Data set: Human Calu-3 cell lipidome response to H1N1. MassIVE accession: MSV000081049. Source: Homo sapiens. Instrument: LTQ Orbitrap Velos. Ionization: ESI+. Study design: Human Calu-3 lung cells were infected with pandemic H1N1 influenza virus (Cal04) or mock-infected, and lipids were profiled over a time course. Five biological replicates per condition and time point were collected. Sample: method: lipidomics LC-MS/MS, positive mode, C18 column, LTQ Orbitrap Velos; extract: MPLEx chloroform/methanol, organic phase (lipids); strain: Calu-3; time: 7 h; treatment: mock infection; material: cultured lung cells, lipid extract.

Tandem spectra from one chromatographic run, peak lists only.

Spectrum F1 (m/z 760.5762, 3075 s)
vs (50-100%): 183.9896
s (20-50%): 184.9931
m (5-20%): 186.0048

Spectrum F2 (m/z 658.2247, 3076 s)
vs (50-100%): 237.0790
s (20-50%): 239.0754, 238.0794
m (5-20%): 163.0604
w (0-5%): 313.0952, 311.0975, 95.0854, 109.1012, 181.0709

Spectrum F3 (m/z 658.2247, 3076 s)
vs (50-100%): 375.4233, 376.4093
s (20-50%): 583.8071, 301.3625, 370.4066, 327.2642, 302.3703, 273.8679, 189.0643, 639.6567
m (5-20%): 205.1506, 135.1514, 175.0764, 147.0410, 273.2389, 163.1752, 153.9588, 371.2820, 320.2909, 271.1957, 600.2426, 506.9478

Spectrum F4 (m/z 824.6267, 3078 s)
vs (50-100%): 765.6111
s (20-50%): 641.7018
m (5-20%): 184.1285, 742.7264, 808.6335, 544.2875, 650.7263, 726.5428, 795.4401, 807.4303, 727.4188, 789.7014, 639.6151, 699.4083, 764.3489, 526.6523, 318.3469
w (0-5%): 640.4513

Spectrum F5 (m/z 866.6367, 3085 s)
vs (50-100%): 683.6200, 781.6956, 807.6610, 848.6764, 184.0721, 806.5956
s (20-50%): 584.4302, 834.7692, 648.3401, 430.3806, 739.2677
m (5-20%): 576.4938, 283.0884, 486.3990, 762.3568, 838.0641, 598.7251, 563.9269, 305.1542, 780.8483, 675.7015, 204.0737

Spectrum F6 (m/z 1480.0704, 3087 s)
vs (50-100%): 758.5881, 759.5934, 721.5939, 720.5934
s (20-50%): 760.6270, 1225.8822
m (5-20%): 734.7080, 772.7206, 722.6511, 773.6108, 904.7556, 735.6490, 1420.2975, 747.7114, 941.7596, 942.7544, 746.5909, 1421.1649, 1448.3137, 903.6012
w (0-5%): 943.8915, 774.6168

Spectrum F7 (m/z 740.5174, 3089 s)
vs (50-100%): 184.0005
s (20-50%): 680.6874, 642.7358
m (5-20%): 459.0662, 599.5588, 455.1572, 479.2643, 681.5896, 598.8140, 696.5414, 713.3492, 428.2757, 679.4281, 615.5757, 616.6686, 353.2815, 478.3368
w (0-5%): 518.5125, 482.3903, 221.0379, 722.5934

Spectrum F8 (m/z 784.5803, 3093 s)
vs (50-100%): 184.0083
s (20-50%): 725.6387
m (5-20%): 185.0680, 186.0133, 601.6871, 724.5386
w (0-5%): 520.7017, 528.6498, 661.5944

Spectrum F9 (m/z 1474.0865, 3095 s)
vs (50-100%): 716.6085, 758.5983
m (5-20%): 759.6873, 772.6617, 742.6752, 714.6268, 715.5964, 941.6370, 732.6073, 730.6663
w (0-5%): 1415.1771, 767.7424, 741.7401, 766.7277, 733.5414, 717.9321, 760.6052, 754.6878, 729.6963, 740.6827, 801.8206

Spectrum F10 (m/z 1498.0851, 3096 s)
vs (50-100%): 766.6492, 740.6857, 732.6862
s (20-50%): 758.6295
m (5-20%): 792.5465, 782.6887, 780.6833, 754.7509, 781.7335, 746.7383, 1439.3019, 915.7042, 739.7925, 705.9979, 716.7428, 1118.5427, 772.7378, 923.7423, 738.6361, 706.7179, 737.7687, 941.8094

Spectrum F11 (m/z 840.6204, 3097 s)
vs (50-100%): 781.5084, 822.7413, 780.5792, 655.6624, 657.6484
s (20-50%): 184.0990, 502.4513, 584.4158, 560.4771
m (5-20%): 572.4497, 796.6396, 687.7125, 778.4883, 742.5889, 699.6351, 279.2072, 753.5123, 575.6056, 510.1150, 478.4319, 658.9506, 582.5287

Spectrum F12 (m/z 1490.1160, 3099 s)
vs (50-100%): 758.6121, 732.5633
m (5-20%): 772.6914, 746.5608, 1431.2457, 941.6475
w (0-5%): 915.7568, 759.6216

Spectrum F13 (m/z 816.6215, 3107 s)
vs (50-100%): 675.6819
s (20-50%): 184.0247, 757.6095, 718.6292
m (5-20%): 630.8289
w (0-5%): 450.4250, 631.7271, 255.2360, 676.4945, 185.0698, 654.6816, 550.4015

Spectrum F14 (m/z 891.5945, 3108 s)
vs (50-100%): 631.7283, 806.6445, 873.7970, 832.6812, 809.3635
s (20-50%): 855.3209, 835.4669, 793.6921, 805.4652, 628.3673, 856.0461, 464.5360, 797.5769
m (5-20%): 221.1906, 847.9193, 465.5126, 600.1949, 833.8884, 849.3245, 876.4718, 697.3287, 749.5366

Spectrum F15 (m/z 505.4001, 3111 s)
vs (50-100%): 409.7483
s (20-50%): 407.2949, 345.0578

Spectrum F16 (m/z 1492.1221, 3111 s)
vs (50-100%): 759.6031, 733.6084, 758.6032, 732.5915
s (20-50%): 760.6158, 734.6047
m (5-20%): 773.6436, 746.5847, 772.6445, 747.6043, 1432.1335, 916.6631, 785.6375, 942.7736
w (0-5%): 1433.2759, 784.6308, 915.6757, 774.7177, 706.6963, 941.7649, 707.6770, 748.6458

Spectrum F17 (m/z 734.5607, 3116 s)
vs (50-100%): 184.0816
s (20-50%): 185.1249
m (5-20%): 185.9390, 449.4026
w (0-5%): 482.6914, 435.4976, 166.0547, 675.4893

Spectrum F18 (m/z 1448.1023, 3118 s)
vs (50-100%): 758.6142, 690.6086
m (5-20%): 772.6133, 704.6193, 941.6854, 1389.2151
w (0-5%): 873.6954, 716.6722

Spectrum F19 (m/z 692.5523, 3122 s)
vs (50-100%): 184.0136
m (5-20%): 184.9820, 185.9846, 352.1738
w (0-5%): 252.1815, 451.3230, 351.1920, 649.5941, 452.7899, 647.6203, 328.8276, 369.3570, 481.6999, 467.1036, 636.5370, 633.1725, 592.7800, 509.4479

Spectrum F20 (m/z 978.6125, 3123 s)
vs (50-100%): 784.7188
s (20-50%): 959.8080, 960.5325, 763.8281, 919.9144, 718.6187, 962.4830, 961.2382, 942.6914, 347.3078, 879.7209, 918.0645, 845.4872, 825.3513, 464.1255, 824.7388, 877.8970, 806.6281, 859.4077
m (5-20%): 373.2979, 848.6445, 857.9713

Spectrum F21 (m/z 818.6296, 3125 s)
vs (50-100%): 720.7686, 184.1571
s (20-50%): 759.5869, 800.8445, 801.5697, 635.7627, 796.2086, 611.7679, 807.7451, 262.9413, 731.6373
m (5-20%): 550.1328, 483.5000, 574.1311, 398.2250, 762.8956, 656.7844, 363.4393, 341.6527
w (0-5%): 637.6022, 678.6942

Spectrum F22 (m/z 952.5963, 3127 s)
vs (50-100%): 934.7693
s (20-50%): 933.7550, 281.2072, 920.4526, 692.5625, 894.7816, 806.7303, 893.4733
m (5-20%): 803.6479, 670.5767, 568.4988, 466.3702, 465.4637, 591.4307, 841.8875, 758.6134, 523.3615, 546.8866, 767.6838, 812.5951, 881.6464, 928.8866

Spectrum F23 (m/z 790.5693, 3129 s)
vs (50-100%): 184.0370, 605.6521, 649.5468
m (5-20%): 550.3491, 747.6082, 731.6281
w (0-5%): 480.4070, 692.5977, 185.0070, 650.2864

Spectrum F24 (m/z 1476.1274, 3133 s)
vs (50-100%): 785.6650, 784.6627, 691.6381, 690.6380
s (20-50%): 786.6391
m (5-20%): 799.6613, 692.6441, 798.6952, 716.6451, 759.6559, 717.6511, 704.6470, 758.6316, 705.6564, 968.7214, 1416.1434, 967.7292
w (0-5%): 874.6942, 800.7433, 1417.1222, 718.6872, 706.7067

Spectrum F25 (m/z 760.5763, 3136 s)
vs (50-100%): 184.0077
s (20-50%): 184.9984
m (5-20%): 185.9931
w (0-5%): 606.6437

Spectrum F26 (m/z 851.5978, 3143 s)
vs (50-100%): 792.6737, 753.7302
s (20-50%): 666.7425, 833.6705, 526.4254, 754.5840, 567.5170, 668.7902, 667.6393
m (5-20%): 653.6304, 431.0696, 748.7932, 490.3362, 765.4690, 621.5492, 566.4104, 561.5915, 284.1548, 830.7405, 728.6720, 808.6429, 552.6727

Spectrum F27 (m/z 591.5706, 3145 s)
vs (50-100%): 253.2426, 265.1700
s (20-50%): 141.1330, 183.1472, 573.5458, 291.0627, 223.1741, 308.8001, 225.1401
m (5-20%): 293.2014, 251.1540, 496.3902, 137.1591, 351.2883, 135.1013, 113.1427, 571.9544, 561.3770, 155.0965, 280.1513, 247.1673, 169.0807

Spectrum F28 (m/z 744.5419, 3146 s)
vs (50-100%): 603.5681
s (20-50%): 184.0326, 602.5884
m (5-20%): 601.5508, 184.9958
w (0-5%): 684.5861, 685.6394

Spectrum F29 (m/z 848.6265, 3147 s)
vs (50-100%): 665.4681
m (5-20%): 789.6149, 666.5170, 831.7130, 788.9840
w (0-5%): 790.6053, 663.7939, 830.7239, 491.5424, 641.6951, 708.1968, 751.0350, 635.2852, 724.8438, 530.5141, 664.5344, 725.7684, 640.7131, 184.0074, 566.3528

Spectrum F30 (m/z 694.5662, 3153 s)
vs (50-100%): 184.0729
s (20-50%): 185.0765
m (5-20%): 186.0772

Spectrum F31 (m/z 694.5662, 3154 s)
vs (50-100%): 184.0398
s (20-50%): 184.9971
m (5-20%): 186.1311

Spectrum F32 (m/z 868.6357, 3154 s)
vs (50-100%): 184.0765, 808.5762
s (20-50%): 850.6873, 809.5889, 478.3034
m (5-20%): 601.7274, 304.9791, 563.6337, 490.4287, 786.6259, 683.7682, 781.6919, 851.5741, 727.7261, 491.3255, 479.3591, 306.1179, 737.6361, 626.2683, 464.4092, 602.6804, 810.8069

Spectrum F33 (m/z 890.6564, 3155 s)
vs (50-100%): 831.7074, 872.7462
s (20-50%): 830.6990, 707.5990, 548.5952, 808.6770
m (5-20%): 792.5942, 705.6083, 873.8617, 566.7527, 759.6190, 630.6606, 575.6785, 490.3256, 299.1168, 807.8320
w (0-5%): 601.6331, 464.5591, 861.2343, 537.4466, 591.2953, 690.4341

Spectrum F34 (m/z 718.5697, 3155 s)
vs (50-100%): 184.0688
s (20-50%): 675.9056, 378.2256
m (5-20%): 296.1850, 658.3854, 506.1346, 381.4311, 657.6890, 548.7111, 435.1459, 448.1806, 299.1907, 336.3044, 708.3832, 674.6610, 377.3582, 454.2152, 673.6213, 395.3429
w (0-5%): 705.1392, 379.2117, 334.3619

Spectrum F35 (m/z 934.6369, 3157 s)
vs (50-100%): 875.9158, 874.7416, 916.6897, 426.0667
s (20-50%): 819.7080, 890.1329, 754.6040, 850.4647, 879.7825, 878.7465
m (5-20%): 876.7303, 425.1588, 678.2972, 776.0636, 311.3102, 811.4937, 370.1269, 205.0923, 427.9969, 568.6525, 922.6509, 893.3971

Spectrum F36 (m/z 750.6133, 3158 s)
vs (50-100%): 184.0730
s (20-50%): 186.0774, 185.0766
m (5-20%): 386.2765, 652.4810, 187.0811, 387.2807
w (0-5%): 95.0857, 93.0701, 385.2741, 124.9999

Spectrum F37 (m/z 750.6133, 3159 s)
vs (50-100%): 184.0775, 185.0312, 609.6693
s (20-50%): 652.6395, 732.6573, 387.3682, 365.3855, 364.3266, 565.7557, 691.6893, 366.3459, 187.0842
m (5-20%): 186.0753, 388.3770, 386.3287, 390.3821, 391.3191, 626.7344, 269.2527, 741.1544, 478.4756, 481.3609

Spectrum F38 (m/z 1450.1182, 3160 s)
vs (50-100%): 692.6188, 758.6501
m (5-20%): 772.6285, 941.6410, 706.7062, 759.6580, 691.6968, 1391.1194, 690.6378
w (0-5%): 875.7632, 704.7151, 760.6576, 746.6173, 773.5759, 732.6578

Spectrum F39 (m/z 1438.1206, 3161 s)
vs (50-100%): 692.6484, 746.6178
m (5-20%): 760.6278, 706.6779, 929.6505, 747.6038, 691.6810, 690.6710
w (0-5%): 1379.2147, 875.7148, 748.6145

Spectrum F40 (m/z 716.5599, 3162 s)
vs (50-100%): 184.0256
s (20-50%): 657.5476, 656.4552
m (5-20%): 575.6779, 476.4160
w (0-5%): 504.4717

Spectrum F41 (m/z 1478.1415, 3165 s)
vs (50-100%): 692.6460, 693.6396, 785.6519, 784.6469
s (20-50%): 799.6692, 786.6542
m (5-20%): 694.6779, 968.7622, 798.6901, 707.6398, 706.6376, 746.5884, 1418.3042, 732.6123, 967.7493, 800.6860, 969.8297
w (0-5%): 1419.2198, 876.6952, 875.7417, 758.7236, 760.7922

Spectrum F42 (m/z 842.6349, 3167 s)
vs (50-100%): 657.6799, 783.6658, 824.7666, 184.0629
s (20-50%): 744.7665, 659.6578, 656.7280
m (5-20%): 784.5455, 591.5462, 795.9684, 556.6844, 462.5214, 465.5599, 754.6499, 625.5370, 441.1064, 389.2795, 502.5219, 509.3813, 482.4380, 578.5934, 766.6527

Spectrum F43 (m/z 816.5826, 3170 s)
vs (50-100%): 184.0258
s (20-50%): 550.3915
m (5-20%): 757.6984
w (0-5%): 396.3440, 718.6901, 307.2124

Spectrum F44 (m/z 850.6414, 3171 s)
vs (50-100%): 791.6503, 768.5660, 667.6089
s (20-50%): 752.6746, 665.6494
m (5-20%): 566.4406, 832.8356, 763.6633, 708.5991, 544.4204, 512.2042, 481.2156, 451.4958, 709.5503, 754.3973, 760.6057, 807.7898, 550.3126, 663.7577, 388.4728, 222.0241, 369.1543

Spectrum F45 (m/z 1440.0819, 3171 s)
vs (50-100%): 184.0728
m (5-20%): 185.0766, 124.9996, 1298.3229
w (0-5%): 186.0773, 98.9845, 1262.3434, 104.1064, 1223.1959, 1263.0402, 355.8611, 1006.0166, 1403.5710, 782.5198, 900.2145, 1303.6974, 165.8179, 143.9270, 360.1501, 252.2352, 668.2756, 1253.2817

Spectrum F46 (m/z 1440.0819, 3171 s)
vs (50-100%): 693.6979, 748.6732, 694.6252, 747.7010, 692.6057
s (20-50%): 746.7172
m (5-20%): 695.7260, 749.6975, 762.7319, 1381.3181, 708.6190, 707.6909, 761.6545, 706.7377, 930.8047, 931.7722, 1382.1376, 763.8839
w (0-5%): 760.7338, 1380.4564, 709.6031, 877.2551

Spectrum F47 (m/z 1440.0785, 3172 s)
vs (50-100%): 693.5894, 692.6050, 747.6300, 746.6052
s (20-50%): 694.6177, 748.6627
m (5-20%): 761.6666, 760.8512, 930.6921, 706.6359, 1380.2145, 762.6830, 929.7781, 707.7067, 1381.1515
w (0-5%): 931.6836, 876.7346, 875.7423, 708.8052, 832.7715, 718.9606

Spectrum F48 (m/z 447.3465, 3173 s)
vs (50-100%): 289.1130, 141.1267
s (20-50%): 307.1684
m (5-20%): 149.0454
w (0-5%): 140.0757

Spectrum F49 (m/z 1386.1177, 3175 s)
vs (50-100%): 693.6489, 692.6678
s (20-50%): 694.6191
m (5-20%): 707.6345, 706.6539, 876.7087, 875.7047, 708.6911
w (0-5%): 1326.0990, 1327.1268, 877.7117

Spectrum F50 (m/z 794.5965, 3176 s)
vs (50-100%): 184.0052
s (20-50%): 735.5529, 184.9998
m (5-20%): 186.0415, 611.6093
w (0-5%): 653.7803

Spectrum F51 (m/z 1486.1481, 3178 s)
vs (50-100%): 793.6578, 792.6500, 692.6331, 693.6373
s (20-50%): 794.6608
m (5-20%): 807.6550, 806.6758, 707.6598, 706.6532, 694.6404, 1426.1208, 976.7321
w (0-5%): 975.6952, 876.6757, 875.7195, 808.6591, 1427.2028, 718.6666, 719.5755, 767.7216, 977.7524, 766.6991

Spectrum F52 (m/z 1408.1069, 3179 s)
vs (50-100%): 692.6005, 716.6078
m (5-20%): 706.6215, 899.7242, 730.6347, 875.7059, 1349.1738
w (0-5%): 715.6232, 690.6438, 718.6272, 691.7732, 717.6656

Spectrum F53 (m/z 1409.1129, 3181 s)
vs (50-100%): 692.6337, 718.6555
s (20-50%): 693.6371, 717.6829, 716.6240
m (5-20%): 706.6498, 732.6516, 694.6522, 875.6578, 901.7308, 731.6522, 1351.2166
w (0-5%): 707.6705, 900.7776, 730.6166, 1350.1394, 899.6410, 719.5913, 876.7664

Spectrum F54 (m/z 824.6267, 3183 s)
vs (50-100%): 639.6748, 765.7698, 726.7213
s (20-50%): 184.0930, 727.6141, 520.3577
m (5-20%): 737.6217, 768.3696, 646.4495, 538.7696, 662.7811, 781.3669, 822.9805, 778.5791, 543.3953, 671.8615, 641.4460, 545.4995
w (0-5%): 642.5653

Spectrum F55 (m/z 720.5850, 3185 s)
vs (50-100%): 183.9820
s (20-50%): 184.9718
m (5-20%): 186.0648

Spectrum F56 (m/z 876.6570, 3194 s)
vs (50-100%): 794.6422, 858.7406, 876.6554
s (20-50%): 778.7505, 817.6036, 734.8947, 611.4757, 691.5088, 859.7748, 735.6306, 692.4459
m (5-20%): 618.6127, 790.5081, 592.1943, 849.4281, 818.5055, 693.5466, 789.4408, 694.4640, 775.7346, 594.4709, 723.3417

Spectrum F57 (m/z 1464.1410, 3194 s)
vs (50-100%): 692.6414, 772.6521
s (20-50%): 718.6866, 746.6965
m (5-20%): 786.7086, 706.6706, 955.7860, 732.7401, 760.6978, 1405.2190, 929.6871
w (0-5%): 747.6923, 716.6863, 717.6312, 773.7048, 693.6968, 875.7389, 719.7379

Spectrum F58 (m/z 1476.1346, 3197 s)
vs (50-100%): 692.6359, 784.6658, 718.6450
s (20-50%): 758.6490
m (5-20%): 798.7081, 706.5848, 967.8070, 772.7099, 1417.2190, 717.6055, 732.6467, 759.6987, 716.6670, 785.7137
w (0-5%): 693.4686, 941.5480, 760.8422, 875.7217, 757.6973, 783.6961, 691.6894, 719.7083

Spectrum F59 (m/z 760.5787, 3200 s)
vs (50-100%): 184.0098
s (20-50%): 760.5830
m (5-20%): 185.1538, 636.7858, 505.2880
w (0-5%): 389.3539, 619.6359, 526.9039

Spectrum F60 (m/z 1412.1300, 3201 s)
vs (50-100%): 693.6196, 719.6316, 718.6533, 692.6274
s (20-50%): 720.7161, 694.6293
m (5-20%): 733.7519, 707.6036, 732.7506, 706.7015, 876.7494, 902.6771, 1352.1349, 901.7750, 875.7698, 734.7631
w (0-5%): 1353.2202, 903.7518, 708.7566
